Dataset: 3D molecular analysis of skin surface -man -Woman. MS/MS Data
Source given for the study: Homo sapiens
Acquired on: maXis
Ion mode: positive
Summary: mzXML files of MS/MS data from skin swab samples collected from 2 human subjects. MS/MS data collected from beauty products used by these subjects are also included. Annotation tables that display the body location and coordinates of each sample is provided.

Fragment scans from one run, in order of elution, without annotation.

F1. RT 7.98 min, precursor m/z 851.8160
| m/z | rel. int. |
|---|---|
| 539.391 | 100 |
| 481.355 | 70 |
| 393.333 | 64 |
| 451.360 | 34 |
| 225.966 | 31 |
| 483.334 | 29 |
| 482.386 | 29 |
| 523.238 | 28 |
| 540.393 | 28 |
| 230.928 | 27 |
| 394.336 | 27 |
| 452.157 | 27 |
| 174.954 | 25 |
| 226.952 | 25 |
| 336.299 | 25 |
| 451.392 | 24 |
| 305.876 | 23 |
| 389.178 | 23 |
| 741.829 | 23 |
| 245.851 | 21 |
| 467.134 | 21 |
| 808.005 | 21 |

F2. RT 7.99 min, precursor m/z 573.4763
| m/z | rel. int. |
|---|---|
| 543.591 | 100 |
| 433.923 | 85 |
| 368.786 | 81 |
| 270.975 | 79 |
| 372.959 | 75 |
| 540.871 | 75 |
| 389.166 | 73 |
| 570.360 | 73 |
| 390.176 | 71 |
| 404.489 | 60 |
| 516.035 | 60 |
| 571.330 | 56 |
| 570.305 | 50 |
| 419.224 | 48 |
| 573.482 | 37 |
| 391.198 | 35 |
| 525.183 | 29 |
| 404.261 | 21 |

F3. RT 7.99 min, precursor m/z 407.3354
| m/z | rel. int. |
|---|---|
| 368.198 | 100 |
| 367.202 | 98 |
| 250.172 | 88 |
| 268.957 | 73 |
| 405.162 | 69 |
| 238.061 | 63 |
| 387.163 | 59 |
| 384.275 | 53 |
| 270.971 | 20 |

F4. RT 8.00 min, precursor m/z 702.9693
| m/z | rel. int. |
|---|---|
| 381.310 | 100 |
| 226.951 | 84 |
| 566.877 | 83 |
| 380.738 | 66 |
| 580.114 | 65 |
| 674.894 | 65 |
| 700.350 | 55 |
| 158.962 | 54 |
| 634.856 | 52 |
| 636.878 | 50 |
| 327.220 | 49 |
| 430.910 | 49 |
| 656.882 | 49 |
| 265.964 | 46 |
| 248.980 | 45 |
| 685.814 | 44 |
| 701.335 | 43 |
| 700.828 | 41 |
| 525.849 | 40 |
| 655.195 | 40 |
| 691.107 | 40 |
| 636.838 | 39 |

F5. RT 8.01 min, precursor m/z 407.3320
| m/z | rel. int. |
|---|---|
| 367.198 | 100 |
| 270.972 | 92 |
| 250.175 | 50 |
| 134.999 | 42 |
| 367.233 | 38 |
| 337.113 | 36 |
| 339.287 | 35 |
| 313.077 | 34 |
| 382.211 | 32 |
| 323.248 | 29 |
| 364.907 | 27 |
| 133.082 | 25 |
| 172.113 | 23 |
| 403.087 | 17 |
| 402.767 | 15 |
| 363.760 | 13 |
| 405.203 | 10 |
| 362.887 | 6 |

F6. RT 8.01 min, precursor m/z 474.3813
| m/z | rel. int. |
|---|---|
| 407.273 | 100 |
| 471.335 | 80 |
| 338.972 | 66 |
| 471.247 | 57 |
| 270.975 | 52 |
| 472.320 | 50 |
| 390.184 | 48 |
| 135.001 | 42 |
| 408.277 | 41 |
| 437.396 | 40 |
| 251.913 | 38 |
| 275.785 | 38 |
| 435.205 | 38 |
| 471.277 | 37 |
| 405.187 | 36 |
| 472.111 | 35 |
| 162.994 | 31 |
| 269.957 | 28 |
| 407.967 | 28 |
| 303.342 | 22 |
| 341.144 | 20 |

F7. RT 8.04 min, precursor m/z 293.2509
| m/z | rel. int. |
|---|---|
| 160.132 | 100 |
| 179.072 | 58 |
| 133.065 | 54 |
| 158.966 | 43 |
| 281.041 | 35 |
| 103.051 | 34 |
| 273.213 | 31 |
| 161.059 | 30 |
| 159.965 | 26 |
| 118.037 | 26 |
| 143.129 | 24 |
| 227.963 | 24 |
| 180.074 | 22 |
| 226.948 | 19 |
| 276.102 | 16 |

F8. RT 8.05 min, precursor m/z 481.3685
| m/z | rel. int. |
|---|---|
| 439.140 | 100 |
| 441.126 | 79 |
| 172.113 | 63 |
| 436.822 | 48 |
| 116.053 | 47 |
| 287.033 | 38 |
| 442.124 | 37 |
| 463.376 | 35 |
| 440.130 | 33 |
| 280.997 | 33 |
| 301.201 | 33 |
| 389.175 | 33 |
| 217.103 | 28 |
| 321.174 | 27 |
| 173.120 | 26 |
| 479.333 | 25 |
| 443.125 | 24 |
| 444.143 | 21 |
| 359.243 | 21 |
| 443.262 | 21 |
| 421.313 | 19 |
| 440.794 | 17 |

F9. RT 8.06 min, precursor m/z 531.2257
| m/z | rel. int. |
|---|---|
| 529.386 | 100 |
| 173.075 | 78 |
| 107.967 | 50 |
| 140.065 | 36 |
| 486.127 | 35 |
| 226.951 | 34 |
| 254.141 | 31 |
| 407.204 | 30 |
| 469.944 | 30 |
| 381.283 | 29 |
| 529.127 | 15 |
| 524.382 | 11 |

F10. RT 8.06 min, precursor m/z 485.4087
| m/z | rel. int. |
|---|---|
| 447.154 | 100 |
| 129.990 | 84 |
| 415.274 | 78 |
| 323.231 | 76 |
| 483.362 | 76 |
| 483.253 | 75 |
| 293.191 | 69 |
| 155.003 | 67 |
| 277.072 | 65 |
| 449.041 | 65 |
| 441.124 | 61 |
| 339.243 | 59 |
| 441.191 | 59 |
| 443.279 | 59 |
| 232.944 | 57 |
| 482.291 | 57 |
| 483.310 | 51 |

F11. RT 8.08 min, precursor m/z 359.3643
| m/z | rel. int. |
|---|---|
| 341.305 | 100 |
| 267.267 | 68 |
| 97.103 | 28 |
| 285.278 | 25 |
| 342.308 | 20 |
| 249.256 | 17 |
| 193.194 | 14 |
| 151.148 | 13 |
| 268.271 | 13 |
| 139.117 | 13 |
| 110.102 | 13 |
| 250.078 | 12 |
| 341.350 | 12 |
| 250.254 | 12 |
| 95.083 | 11 |
| 265.127 | 11 |
| 286.293 | 11 |
| 111.115 | 10 |
| 195.081 | 10 |
| 207.206 | 10 |
| 355.132 | 10 |
| 154.162 | 10 |

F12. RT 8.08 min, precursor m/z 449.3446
| m/z | rel. int. |
|---|---|
| 381.295 | 100 |
| 382.297 | 22 |
| 175.091 | 13 |
| 243.933 | 10 |
| 383.300 | 9 |
| 403.275 | 9 |
| 393.197 | 8 |
| 447.381 | 8 |
| 137.015 | 8 |
| 407.276 | 7 |
| 275.104 | 7 |
| 330.240 | 7 |
| 180.130 | 7 |
| 389.186 | 7 |
| 312.982 | 6 |
| 384.709 | 6 |
| 376.387 | 4 |
| 382.877 | 4 |
| 382.227 | 3 |
| 380.249 | 3 |
| 382.406 | 2 |

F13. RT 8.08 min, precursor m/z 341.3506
| m/z | rel. int. |
|---|---|
| 339.060 | 100 |
| 297.256 | 98 |
| 120.971 | 90 |
| 314.892 | 90 |
| 339.298 | 85 |
| 283.762 | 41 |

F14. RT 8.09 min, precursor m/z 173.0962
| m/z | rel. int. |
|---|---|
| 103.051 | 100 |
| 125.131 | 90 |
| 160.111 | 80 |
| 128.924 | 66 |

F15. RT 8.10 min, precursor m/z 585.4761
| m/z | rel. int. |
|---|---|
| 504.343 | 100 |
| 583.370 | 100 |
| 583.319 | 94 |
| 184.893 | 83 |
| 583.282 | 79 |
| 342.049 | 74 |
| 199.109 | 72 |
| 497.165 | 70 |
| 515.156 | 70 |
| 474.940 | 68 |
| 158.957 | 66 |
| 585.479 | 62 |
| 450.823 | 59 |
| 583.299 | 59 |
| 279.066 | 49 |
| 421.207 | 49 |
| 539.097 | 43 |
| 516.132 | 42 |
| 520.798 | 38 |
| 362.918 | 34 |
| 176.971 | 32 |
| 576.551 | 30 |

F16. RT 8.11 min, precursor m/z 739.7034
| m/z | rel. int. |
|---|---|
| 381.299 | 100 |
| 382.356 | 18 |
| 737.499 | 17 |
| 384.192 | 17 |
| 381.174 | 15 |
| 451.824 | 15 |
| 708.972 | 14 |
| 737.953 | 14 |
| 382.296 | 13 |
| 337.048 | 12 |
| 406.975 | 11 |
| 566.903 | 11 |
| 663.438 | 11 |
| 383.310 | 11 |
| 631.838 | 10 |
| 311.924 | 10 |
| 377.191 | 10 |
| 691.816 | 10 |
| 226.940 | 10 |
| 379.172 | 9 |
| 469.189 | 9 |
| 336.931 | 9 |

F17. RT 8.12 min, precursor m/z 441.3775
| m/z | rel. int. |
|---|---|
| 341.241 | 100 |
| 226.956 | 62 |
| 405.264 | 54 |
| 406.222 | 53 |
| 151.068 | 52 |
| 439.292 | 43 |
| 372.238 | 42 |
| 384.179 | 42 |
| 323.138 | 37 |
| 398.110 | 33 |
| 147.988 | 31 |
| 399.687 | 27 |
| 265.955 | 16 |
| 359.191 | 14 |

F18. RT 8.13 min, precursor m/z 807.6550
| m/z | rel. int. |
|---|---|
| 226.950 | 100 |
| 782.334 | 100 |
| 516.888 | 94 |
| 570.857 | 87 |
| 381.307 | 85 |
| 390.189 | 85 |
| 449.270 | 85 |
| 610.904 | 83 |
| 649.912 | 83 |
| 282.986 | 81 |
| 373.233 | 81 |
| 316.977 | 77 |
| 353.261 | 71 |
| 382.298 | 71 |
| 200.863 | 69 |
| 607.456 | 69 |
| 757.862 | 69 |
| 466.208 | 67 |
| 270.976 | 63 |
| 803.636 | 58 |
| 447.888 | 56 |
| 634.874 | 56 |

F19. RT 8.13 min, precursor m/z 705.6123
| m/z | rel. int. |
|---|---|
| 430.913 | 100 |
| 498.904 | 88 |
| 381.294 | 85 |
| 501.867 | 78 |
| 685.785 | 76 |
| 128.983 | 68 |
| 366.761 | 65 |
| 702.893 | 65 |
| 671.923 | 64 |
| 277.941 | 61 |
| 671.427 | 61 |
| 704.059 | 61 |
| 225.106 | 58 |
| 382.316 | 54 |
| 430.946 | 54 |
| 226.962 | 51 |
| 578.843 | 51 |
| 398.280 | 49 |
| 185.885 | 47 |
| 362.919 | 44 |
| 389.184 | 44 |
| 670.392 | 44 |

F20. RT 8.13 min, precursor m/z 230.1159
| m/z | rel. int. |
|---|---|
| 130.965 | 100 |
| 172.111 | 93 |
| 106.032 | 84 |
| 151.038 | 78 |
| 105.028 | 58 |
| 145.952 | 55 |
| 151.156 | 22 |
| 228.050 | 18 |

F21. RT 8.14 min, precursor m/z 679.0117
| m/z | rel. int. |
|---|---|
| 677.445 | 100 |
| 200.955 | 63 |
| 387.235 | 57 |
| 270.984 | 47 |
| 430.904 | 46 |
| 226.946 | 45 |
| 241.064 | 45 |
| 315.003 | 45 |
| 676.862 | 45 |
| 674.302 | 44 |
| 676.728 | 43 |
| 474.892 | 42 |
| 467.317 | 41 |
| 600.425 | 39 |
| 656.421 | 39 |
| 671.201 | 39 |
| 631.169 | 38 |
| 474.298 | 37 |
| 675.466 | 37 |
| 321.859 | 35 |
| 391.204 | 33 |
| 610.132 | 31 |

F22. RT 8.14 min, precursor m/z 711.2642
| m/z | rel. int. |
|---|---|
| 353.272 | 100 |
| 384.195 | 84 |
| 424.325 | 58 |
| 707.508 | 57 |
| 708.681 | 54 |
| 349.167 | 53 |
| 676.635 | 50 |
| 474.940 | 47 |
| 273.004 | 46 |
| 389.178 | 45 |
| 696.456 | 45 |
| 540.744 | 44 |
| 707.609 | 43 |
| 270.986 | 42 |
| 243.955 | 41 |
| 442.882 | 41 |
| 530.952 | 39 |
| 578.852 | 38 |
| 643.380 | 36 |
| 709.143 | 36 |
| 573.832 | 35 |
| 668.451 | 34 |

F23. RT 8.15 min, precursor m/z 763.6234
| m/z | rel. int. |
|---|---|
| 761.475 | 100 |
| 493.180 | 96 |
| 309.983 | 93 |
| 325.840 | 82 |
| 692.821 | 79 |
| 259.197 | 71 |
| 584.038 | 71 |
| 491.847 | 66 |
| 210.906 | 64 |
| 693.459 | 64 |
| 623.816 | 59 |
| 718.540 | 59 |
| 587.284 | 55 |
| 378.893 | 54 |
| 490.934 | 52 |
| 560.860 | 48 |
| 630.993 | 48 |
| 763.623 | 48 |
| 393.288 | 46 |
| 406.951 | 46 |
| 362.998 | 45 |
| 508.162 | 39 |

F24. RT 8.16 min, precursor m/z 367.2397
| m/z | rel. int. |
|---|---|
| 98.982 | 100 |
| 124.936 | 98 |
| 365.185 | 74 |
| 252.874 | 69 |
| 347.910 | 69 |

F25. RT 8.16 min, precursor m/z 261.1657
| m/z | rel. int. |
|---|---|
| 259.123 | 100 |
| 199.132 | 75 |
| 222.115 | 73 |
| 259.071 | 73 |
| 199.984 | 52 |

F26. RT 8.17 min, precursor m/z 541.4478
| m/z | rel. int. |
|---|---|
| 270.977 | 100 |
| 389.174 | 85 |
| 311.935 | 64 |
| 368.803 | 64 |
| 370.218 | 64 |
| 472.917 | 64 |
| 485.330 | 64 |
| 273.195 | 63 |
| 182.091 | 58 |
| 381.295 | 57 |
| 538.267 | 55 |
| 539.321 | 55 |
| 507.302 | 54 |
| 174.080 | 52 |
| 390.186 | 52 |
| 336.939 | 48 |
| 497.246 | 43 |
| 336.841 | 42 |
| 435.199 | 30 |
| 247.011 | 22 |

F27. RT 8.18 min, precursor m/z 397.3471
| m/z | rel. int. |
|---|---|
| 217.168 | 100 |
| 337.297 | 87 |
| 189.054 | 78 |
| 395.241 | 78 |
| 395.403 | 78 |
| 265.047 | 65 |
| 315.162 | 65 |
| 315.003 | 63 |
| 357.158 | 62 |
| 395.312 | 53 |
| 270.973 | 50 |
| 367.230 | 40 |
| 271.071 | 25 |
| 158.965 | 23 |

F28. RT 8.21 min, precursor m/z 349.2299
| m/z | rel. int. |
|---|---|
| 265.965 | 100 |
| 347.173 | 58 |
| 346.209 | 40 |

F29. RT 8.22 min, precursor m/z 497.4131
| m/z | rel. int. |
|---|---|
| 226.952 | 100 |
| 228.953 | 31 |
| 458.949 | 23 |
| 360.016 | 22 |
| 430.928 | 22 |
| 447.183 | 21 |
| 364.933 | 20 |
| 437.225 | 20 |
| 283.159 | 20 |
| 329.232 | 20 |
| 317.093 | 19 |
| 361.309 | 19 |
| 137.067 | 19 |
| 495.298 | 19 |
| 181.007 | 18 |
| 455.137 | 18 |
| 495.228 | 18 |
| 164.935 | 18 |
| 295.937 | 18 |
| 495.852 | 18 |
| 441.091 | 16 |
| 275.164 | 16 |

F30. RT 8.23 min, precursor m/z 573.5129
| m/z | rel. int. |
|---|---|
| 414.791 | 100 |
| 571.400 | 86 |
| 270.991 | 80 |
| 571.264 | 79 |
| 379.292 | 77 |
| 430.928 | 73 |
| 570.889 | 61 |
| 368.848 | 55 |
| 503.869 | 55 |
| 510.114 | 54 |
| 390.184 | 45 |
| 570.237 | 45 |
| 336.923 | 32 |
| 439.170 | 29 |
| 425.329 | 27 |

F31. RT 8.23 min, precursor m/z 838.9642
| m/z | rel. int. |
|---|---|
| 226.949 | 100 |
| 362.922 | 73 |
| 702.845 | 60 |
| 230.971 | 52 |
| 670.256 | 41 |
| 838.958 | 41 |
| 776.754 | 39 |
| 432.930 | 38 |
| 564.063 | 37 |
| 559.272 | 36 |
| 664.843 | 34 |
| 465.215 | 33 |
| 480.767 | 33 |
| 134.996 | 32 |
| 420.868 | 31 |
| 699.840 | 31 |
| 242.930 | 30 |
| 481.168 | 30 |
| 700.830 | 30 |
| 663.151 | 29 |
| 663.868 | 29 |
| 770.826 | 29 |

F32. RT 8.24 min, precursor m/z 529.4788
| m/z | rel. int. |
|---|---|
| 315.013 | 100 |
| 129.082 | 80 |
| 120.986 | 62 |
| 214.117 | 61 |
| 265.958 | 58 |
| 465.194 | 58 |
| 253.957 | 55 |
| 329.236 | 52 |
| 487.110 | 52 |
| 526.293 | 51 |
| 226.945 | 49 |
| 527.294 | 43 |
| 418.817 | 42 |
| 429.290 | 36 |
| 390.857 | 35 |
| 471.087 | 32 |
| 526.339 | 30 |
| 487.268 | 26 |

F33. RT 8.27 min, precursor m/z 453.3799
| m/z | rel. int. |
|---|---|
| 247.946 | 100 |
| 382.309 | 85 |
| 384.327 | 83 |
| 346.979 | 81 |
| 389.167 | 81 |
| 369.242 | 77 |
| 249.908 | 73 |
| 451.275 | 71 |
| 384.222 | 67 |
| 413.273 | 67 |
| 383.294 | 60 |
| 410.036 | 52 |
| 451.207 | 48 |
| 173.073 | 46 |
| 378.757 | 44 |

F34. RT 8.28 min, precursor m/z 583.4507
| m/z | rel. int. |
|---|---|
| 514.876 | 100 |
| 447.912 | 92 |
| 301.301 | 90 |
| 226.954 | 87 |
| 581.708 | 85 |
| 565.875 | 83 |
| 312.120 | 71 |
| 581.358 | 71 |
| 397.228 | 69 |
| 128.949 | 67 |
| 580.375 | 63 |
| 401.933 | 62 |
| 361.956 | 56 |
| 581.291 | 33 |
| 557.298 | 23 |

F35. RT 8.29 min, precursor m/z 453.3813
| m/z | rel. int. |
|---|---|
| 451.231 | 100 |
| 453.379 | 91 |
| 164.841 | 77 |
| 389.187 | 62 |
| 451.782 | 62 |
| 367.205 | 54 |
| 211.791 | 53 |
| 413.265 | 53 |
| 344.209 | 51 |
| 393.225 | 51 |
| 281.351 | 50 |
| 387.238 | 50 |
| 317.922 | 49 |
| 450.307 | 46 |
| 384.237 | 45 |
| 139.094 | 42 |
| 235.172 | 39 |
| 436.165 | 36 |
| 432.222 | 30 |
| 220.919 | 28 |
| 448.944 | 19 |

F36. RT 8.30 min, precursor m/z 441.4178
| m/z | rel. int. |
|---|---|
| 403.274 | 100 |
| 438.274 | 85 |
| 240.906 | 76 |
| 283.250 | 73 |
| 226.957 | 64 |
| 439.304 | 54 |
| 353.133 | 51 |
| 408.228 | 47 |
| 218.915 | 44 |
| 158.854 | 15 |

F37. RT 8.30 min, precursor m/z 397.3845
| m/z | rel. int. |
|---|---|
| 395.251 | 100 |
| 195.067 | 92 |
| 329.240 | 92 |
| 354.293 | 84 |
| 395.204 | 71 |
| 154.976 | 59 |
| 391.109 | 41 |
| 200.950 | 24 |

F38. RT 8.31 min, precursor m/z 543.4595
| m/z | rel. int. |
|---|---|
| 442.214 | 100 |
| 524.663 | 88 |
| 540.381 | 88 |
| 504.108 | 85 |
| 336.934 | 81 |
| 541.399 | 75 |
| 499.869 | 73 |
| 524.335 | 69 |
| 164.930 | 68 |
| 270.970 | 68 |
| 359.287 | 64 |
| 540.847 | 64 |
| 339.041 | 63 |
| 497.372 | 63 |
| 541.251 | 63 |
| 226.946 | 59 |
| 381.305 | 59 |
| 494.142 | 59 |
| 347.130 | 58 |
| 458.937 | 56 |
| 523.998 | 54 |
| 200.946 | 53 |

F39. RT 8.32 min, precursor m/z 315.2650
| m/z | rel. int. |
|---|---|
| 252.879 | 100 |
| 212.106 | 68 |
| 313.199 | 60 |

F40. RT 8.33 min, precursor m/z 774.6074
| m/z | rel. int. |
|---|---|
| 771.501 | 100 |
| 226.950 | 84 |
| 771.464 | 75 |
| 740.079 | 73 |
| 566.887 | 66 |
| 771.550 | 65 |
| 270.974 | 61 |
| 772.485 | 60 |
| 747.911 | 55 |
| 295.867 | 53 |
| 415.273 | 53 |
| 362.947 | 51 |
| 437.187 | 51 |
| 255.264 | 47 |
| 641.803 | 47 |
| 418.173 | 46 |
| 637.159 | 46 |
| 512.254 | 44 |
| 430.918 | 43 |
| 772.128 | 43 |
| 389.798 | 40 |
| 415.301 | 40 |

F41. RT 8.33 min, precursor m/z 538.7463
| m/z | rel. int. |
|---|---|
| 135.003 | 100 |
| 536.492 | 70 |
| 494.408 | 53 |
| 536.926 | 50 |
| 389.170 | 45 |
| 404.909 | 45 |
| 537.032 | 45 |
| 537.161 | 45 |
| 400.919 | 43 |
| 504.310 | 38 |
| 128.948 | 35 |
| 371.212 | 35 |
| 371.162 | 34 |
| 496.183 | 33 |
| 418.222 | 32 |
| 535.318 | 28 |
| 537.239 | 28 |
| 405.939 | 26 |
| 509.250 | 26 |
| 336.923 | 25 |
| 495.824 | 25 |
| 426.880 | 20 |

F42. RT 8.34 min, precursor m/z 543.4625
| m/z | rel. int. |
|---|---|
| 539.870 | 100 |
| 267.288 | 98 |
| 184.887 | 97 |
| 503.174 | 88 |
| 524.685 | 86 |
| 541.383 | 86 |
| 135.005 | 84 |
| 337.850 | 84 |
| 539.838 | 83 |
| 507.298 | 79 |
| 457.205 | 76 |
| 507.782 | 71 |
| 268.953 | 69 |
| 270.967 | 69 |
| 270.997 | 67 |
| 523.983 | 66 |
| 541.573 | 64 |
| 208.128 | 62 |
| 533.307 | 59 |
| 381.308 | 47 |
| 364.901 | 43 |
| 272.059 | 38 |

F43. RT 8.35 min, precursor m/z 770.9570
| m/z | rel. int. |
|---|---|
| 702.855 | 100 |
| 367.189 | 81 |
| 222.945 | 79 |
| 752.804 | 76 |
| 566.876 | 73 |
| 735.419 | 73 |
| 226.948 | 63 |
| 498.907 | 61 |
| 345.963 | 60 |
| 261.105 | 58 |
| 429.259 | 58 |
| 294.930 | 57 |
| 410.299 | 57 |
| 582.795 | 57 |
| 634.909 | 57 |
| 458.175 | 55 |
| 635.885 | 55 |
| 294.954 | 54 |
| 326.007 | 54 |
| 430.908 | 54 |
| 634.869 | 54 |
| 512.199 | 52 |

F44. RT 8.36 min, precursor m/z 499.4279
| m/z | rel. int. |
|---|---|
| 226.950 | 100 |
| 362.929 | 26 |
| 389.179 | 26 |
| 227.953 | 25 |
| 282.927 | 24 |
| 188.093 | 22 |
| 496.822 | 20 |
| 388.848 | 19 |
| 496.312 | 19 |
| 335.175 | 19 |
| 148.932 | 18 |
| 457.163 | 18 |
| 430.910 | 13 |
| 497.216 | 13 |
| 379.205 | 12 |
| 389.217 | 12 |
| 294.923 | 8 |

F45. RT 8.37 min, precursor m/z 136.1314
| m/z | rel. int. |
|---|---|
| 121.087 | 100 |
| 122.084 | 25 |
| 134.101 | 24 |
| 96.071 | 22 |
| 136.134 | 22 |
| 120.079 | 21 |
| 134.081 | 21 |
| 107.067 | 21 |
| 106.062 | 19 |
| 118.066 | 17 |
| 122.164 | 6 |

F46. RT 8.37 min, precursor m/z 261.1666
| m/z | rel. int. |
|---|---|
| 259.077 | 100 |
| 141.954 | 86 |
| 226.148 | 75 |
| 131.001 | 71 |
| 148.110 | 58 |
| 208.128 | 54 |

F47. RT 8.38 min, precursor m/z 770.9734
| m/z | rel. int. |
|---|---|
| 226.946 | 100 |
| 634.874 | 37 |
| 362.924 | 25 |
| 224.055 | 18 |
| 702.900 | 18 |
| 578.193 | 17 |
| 636.852 | 17 |
| 308.963 | 17 |
| 746.263 | 17 |
| 769.416 | 17 |
| 769.454 | 17 |
| 702.863 | 16 |
| 294.934 | 16 |
| 325.031 | 16 |
| 753.313 | 16 |
| 768.461 | 16 |
| 498.873 | 14 |
| 663.215 | 14 |
| 704.420 | 14 |
| 227.956 | 13 |
| 229.008 | 13 |
| 381.308 | 13 |

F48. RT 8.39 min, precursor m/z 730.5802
| m/z | rel. int. |
|---|---|
| 728.461 | 100 |
| 389.178 | 57 |
| 727.463 | 57 |
| 226.939 | 50 |
| 727.329 | 48 |
| 314.173 | 45 |
| 270.988 | 44 |
| 306.890 | 44 |
| 728.999 | 44 |
| 623.815 | 42 |
| 718.160 | 41 |
| 454.984 | 39 |
| 542.919 | 39 |
| 687.869 | 39 |
| 370.194 | 38 |
| 420.888 | 38 |
| 625.113 | 34 |
| 132.986 | 33 |
| 633.774 | 33 |
| 725.361 | 33 |
| 661.128 | 32 |
| 685.429 | 32 |

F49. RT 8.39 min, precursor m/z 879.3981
| m/z | rel. int. |
|---|---|
| 471.100 | 100 |
| 472.119 | 65 |
| 473.099 | 59 |
| 172.116 | 44 |
| 158.957 | 37 |
| 116.049 | 34 |
| 265.954 | 33 |
| 680.868 | 31 |
| 474.106 | 30 |
| 490.990 | 28 |
| 226.958 | 26 |
| 317.149 | 26 |
| 702.859 | 26 |
| 270.972 | 26 |
| 404.750 | 26 |
| 240.965 | 25 |
| 746.101 | 25 |
| 809.879 | 25 |
| 238.903 | 24 |
| 746.896 | 24 |
| 128.138 | 24 |
| 200.947 | 24 |

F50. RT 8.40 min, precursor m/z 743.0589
| m/z | rel. int. |
|---|---|
| 708.464 | 100 |
| 226.955 | 72 |
| 708.963 | 70 |
| 336.936 | 33 |
| 679.653 | 30 |
| 709.956 | 30 |
| 709.454 | 30 |
| 686.969 | 28 |
| 430.924 | 27 |
| 200.944 | 25 |
| 498.909 | 25 |
| 270.971 | 24 |
| 432.896 | 24 |
| 514.785 | 24 |
| 230.034 | 22 |
| 381.323 | 22 |
| 335.923 | 21 |
| 362.936 | 21 |
| 407.095 | 20 |
| 710.008 | 19 |
| 713.614 | 19 |
| 381.294 | 19 |

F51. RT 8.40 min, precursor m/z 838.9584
| m/z | rel. int. |
|---|---|
| 430.912 | 100 |
| 226.953 | 83 |
| 362.925 | 50 |
| 792.386 | 39 |
| 770.847 | 38 |
| 417.218 | 34 |
| 795.857 | 34 |
| 381.301 | 32 |
| 431.920 | 32 |
| 499.914 | 31 |
| 426.894 | 30 |
| 751.061 | 30 |
| 566.859 | 29 |
| 797.042 | 29 |
| 811.890 | 28 |
| 292.959 | 27 |
| 380.963 | 27 |
| 685.882 | 26 |
| 721.556 | 26 |
| 702.861 | 25 |
| 372.898 | 24 |
| 497.173 | 24 |

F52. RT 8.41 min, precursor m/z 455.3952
| m/z | rel. int. |
|---|---|
| 367.202 | 100 |
| 453.320 | 98 |
| 374.251 | 58 |
| 453.792 | 57 |
| 320.874 | 56 |
| 129.981 | 55 |
| 368.194 | 51 |
| 455.394 | 47 |
| 260.948 | 46 |
| 148.937 | 43 |
| 435.222 | 37 |
| 293.092 | 35 |
| 413.257 | 35 |
| 243.809 | 30 |
| 453.195 | 25 |

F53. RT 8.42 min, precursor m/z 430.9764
| m/z | rel. int. |
|---|---|
| 226.950 | 100 |
| 362.919 | 48 |
| 389.190 | 23 |
| 399.718 | 23 |
| 299.290 | 22 |
| 294.936 | 21 |
| 428.355 | 21 |
| 320.859 | 20 |
| 429.145 | 20 |
| 228.949 | 19 |
| 367.221 | 18 |
| 428.301 | 18 |
| 429.304 | 17 |
| 294.962 | 15 |
| 175.070 | 14 |
| 360.129 | 14 |
| 149.158 | 11 |
| 428.424 | 3 |

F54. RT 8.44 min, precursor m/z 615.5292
| m/z | rel. int. |
|---|---|
| 329.249 | 100 |
| 465.747 | 60 |
| 331.177 | 59 |
| 557.320 | 59 |
| 357.066 | 49 |
| 345.154 | 48 |
| 481.181 | 42 |
| 405.980 | 41 |
| 458.833 | 41 |
| 226.969 | 40 |
| 613.339 | 39 |
| 209.034 | 35 |
| 613.410 | 33 |
| 578.420 | 32 |
| 610.120 | 31 |
| 412.157 | 25 |
| 482.194 | 23 |
| 613.284 | 20 |
| 469.762 | 15 |
| 607.356 | 15 |
| 604.574 | 13 |
| 411.895 | 10 |

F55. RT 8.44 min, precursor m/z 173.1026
| m/z | rel. int. |
|---|---|
| 140.973 | 100 |
| 95.000 | 74 |
| 171.136 | 74 |
| 171.058 | 68 |

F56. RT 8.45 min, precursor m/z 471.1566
| m/z | rel. int. |
|---|---|
| 468.801 | 100 |
| 131.054 | 93 |
| 288.035 | 85 |
| 116.051 | 83 |
| 280.997 | 82 |
| 286.043 | 77 |
| 172.113 | 68 |
| 336.916 | 68 |
| 469.330 | 68 |
| 469.391 | 68 |
| 404.210 | 67 |
| 323.145 | 53 |
| 457.377 | 53 |
| 270.968 | 47 |
| 404.914 | 47 |
| 200.952 | 42 |
| 332.863 | 37 |

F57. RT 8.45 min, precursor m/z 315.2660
| m/z | rel. int. |
|---|---|
| 289.133 | 100 |
| 313.168 | 80 |
| 303.061 | 78 |
| 313.212 | 78 |
| 245.059 | 53 |
| 313.137 | 49 |

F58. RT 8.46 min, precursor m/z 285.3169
| m/z | rel. int. |
|---|---|
| 125.091 | 100 |
| 167.143 | 97 |
| 177.167 | 91 |
| 178.170 | 80 |
| 215.064 | 80 |
| 215.198 | 80 |
| 97.061 | 74 |
| 187.167 | 72 |
| 283.116 | 72 |
| 229.223 | 71 |
| 124.127 | 69 |
| 202.190 | 68 |
| 115.072 | 62 |
| 103.071 | 60 |
| 135.113 | 60 |
| 243.234 | 57 |
| 117.086 | 55 |
| 209.187 | 54 |
| 211.863 | 52 |
| 195.075 | 49 |
| 265.254 | 49 |
| 247.254 | 45 |

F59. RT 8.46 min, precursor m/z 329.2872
| m/z | rel. int. |
|---|---|
| 268.266 | 100 |
| 147.994 | 93 |
| 286.282 | 84 |
| 201.181 | 82 |
| 287.282 | 65 |
| 289.154 | 60 |
| 304.292 | 53 |
| 269.281 | 51 |

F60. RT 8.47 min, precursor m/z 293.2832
| m/z | rel. int. |
|---|---|
| 160.134 | 100 |
| 118.043 | 28 |
| 161.058 | 27 |
| 179.067 | 27 |
| 291.147 | 25 |
| 226.954 | 23 |
| 247.138 | 23 |
| 158.968 | 23 |
| 180.066 | 22 |
| 248.027 | 21 |
| 162.060 | 20 |
| 291.109 | 20 |
| 90.971 | 16 |
| 161.122 | 16 |
| 273.220 | 16 |
| 274.217 | 13 |
